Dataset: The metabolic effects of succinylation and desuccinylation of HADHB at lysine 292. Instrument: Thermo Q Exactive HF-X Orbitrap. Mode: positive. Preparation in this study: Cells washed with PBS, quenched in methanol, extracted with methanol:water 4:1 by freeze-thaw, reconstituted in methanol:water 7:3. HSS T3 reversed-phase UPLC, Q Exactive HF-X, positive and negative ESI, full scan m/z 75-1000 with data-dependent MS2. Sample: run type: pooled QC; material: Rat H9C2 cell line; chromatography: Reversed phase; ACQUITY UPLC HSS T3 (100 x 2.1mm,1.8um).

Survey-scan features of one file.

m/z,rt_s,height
191.055,248,2.2e6
191.071,248,1.7e6
242.058,248,1.7e6
340.158,248,1.2e6
192.068,248,1.1e6
835.046,248,9.9e5
247.111,248,9.4e5
116.053,248,7.5e5
197.118,249,5.8e6
731.056,249,1.2e6
164.067,249,7.3e5
548.543,249,6.5e6
548.296,249,4.6e6
282.152,249,2.7e6
549.047,249,1.9e6
300.163,250,2.8e6
880.944,250,2.6e6
178.103,250,2.0e6
410.141,250,1.7e6
112.051,250,8.2e5
103.059,250,7.7e5
313.162,251,3.4e6
714.721,251,2.1e6
179.107,251,1.3e6
279.121,251,9.2e5
274.165,251,8.6e5
128.076,251,8.4e5
488.153,252,4.5e6
172.040,252,2.1e6
248.076,252,1.6e6
146.060,252,1.3e6
132.066,252,7.6e5
264.048,252,2.4e6
562.549,252,2.2e6
110.065,252,2.1e6
562.800,252,1.8e6
266.048,252,1.6e6
714.896,252,1.6e6
166.032,252,1.4e6
352.211,252,1.3e6
173.070,252,1.3e6
142.070,252,8.4e5
318.171,252,7.9e5
96.045,252,7.5e5
239.164,253,7.5e5
180.159,254,7.9e6
192.102,254,2.5e6
659.826,254,2.3e6
659.744,254,2.0e6
889.897,254,1.8e6
262.237,254,1.4e6
779.700,254,1.1e6
83.086,254,8.4e5
89.060,255,2.9e6
621.572,255,1.2e6
714.475,255,1.2e6
363.228,255,1.0e6
241.203,255,9.9e5
186.118,255,2.7e6
933.284,255,1.3e6
177.112,255,1.2e6
216.196,255,1.1e6
544.142,255,1.0e6
238.090,256,7.9e6
234.207,256,2.5e6
278.989,256,1.7e6
548.795,256,1.2e6
201.089,256,1.0e6
165.128,256,9.5e5
152.995,256,7.4e5
304.157,257,5.2e6
714.557,257,2.1e6
400.291,257,8.5e5
119.049,258,1.4e6
433.240,258,8.3e5
714.639,258,1.7e6
710.219,258,1.2e6
183.138,258,1.1e6
721.403,258,9.7e5
225.042,259,2.8e6
792.422,260,2.4e6
163.112,260,1.3e6
557.986,260,8.5e5
234.957,260,8.2e5
792.822,261,2.0e6
792.623,261,2.0e6
150.091,261,1.9e6
257.136,261,1.3e6
793.029,261,1.3e6
792.224,261,1.0e6
660.054,261,9.3e5
223.132,261,8.7e5
659.744,261,1.9e6
305.222,261,1.8e6
246.170,261,9.5e5
704.574,261,8.4e5
253.142,261,7.8e5
209.038,262,1.6e6
216.160,263,3.1e6
198.149,263,3.0e6
448.211,263,2.1e6
358.143,263,1.7e6
524.175,263,1.7e6
267.120,263,1.1e6
262.165,263,1.1e6
477.265,264,1.1e6
170.154,264,9.5e5
337.124,264,7.7e5
218.121,264,4.3e6
177.127,264,1.8e6
621.315,264,1.5e6
637.363,264,1.1e6
621.066,264,9.2e5
340.158,265,2.5e6
881.490,265,1.7e6
709.793,265,8.5e5
537.165,265,8.0e5
267.158,265,7.9e5
166.106,266,1.2e6
229.143,266,9.7e5
589.299,267,3.0e6
353.188,267,1.7e6
611.279,267,1.6e6
345.221,267,1.1e6
188.128,267,1.0e6
198.005,267,5.1e6
260.164,267,1.9e6
266.142,267,9.1e5
126.022,267,9.1e5
85.029,267,8.0e5
183.078,268,6.3e6
659.593,268,1.3e6
933.466,269,1.7e6
714.475,269,9.6e5
621.448,269,7.8e5
309.227,270,1.3e6
163.075,270,2.7e6
202.181,270,1.2e6
210.022,270,1.1e6
526.223,271,1.7e6
714.813,271,1.1e6
187.064,272,1.6e6
118.047,272,1.2e6
130.123,272,9.2e5
146.981,272,8.7e5
99.081,273,1.9e6
239.126,273,1.6e6
131.086,273,1.3e6
556.146,273,1.1e6
144.138,273,4.7e6
173.133,273,4.3e6
190.159,273,3.5e6
291.236,273,1.9e6
307.111,273,1.0e6
166.031,273,9.3e5
281.173,273,8.0e5
157.025,274,6.0e6
165.011,274,1.7e6
149.036,274,1.2e6
171.149,275,5.5e6
225.042,275,1.6e6
659.827,275,1.4e6
296.161,275,1.3e6
221.115,275,1.1e6
612.181,275,1.0e6
684.198,275,9.9e5
117.070,275,9.7e5
793.542,276,2.0e6
251.164,276,1.4e6
881.435,276,1.4e6
83.067,276,7.6e5
95.050,276,1.8e6
243.157,276,1.1e6
882.602,276,1.1e6
347.164,276,9.0e5
211.169,276,8.6e5
172.170,277,1.5e6
267.122,277,1.1e6
228.160,277,9.8e5
340.232,277,7.8e5
556.231,278,2.1e6
254.122,278,1.1e6
881.773,279,1.4e6
83.055,279,9.6e5
318.174,279,2.7e6
173.086,279,2.2e6
180.045,279,1.3e6
209.117,279,1.2e6
934.279,279,1.2e6
253.143,279,8.3e5
295.151,279,7.3e5
722.883,280,2.3e6
414.305,280,8.1e5
881.660,281,2.5e6
318.300,281,1.3e6
367.236,281,1.2e6
189.069,282,9.7e5
324.179,282,8.4e5
357.087,282,4.0e6
114.038,282,3.9e6
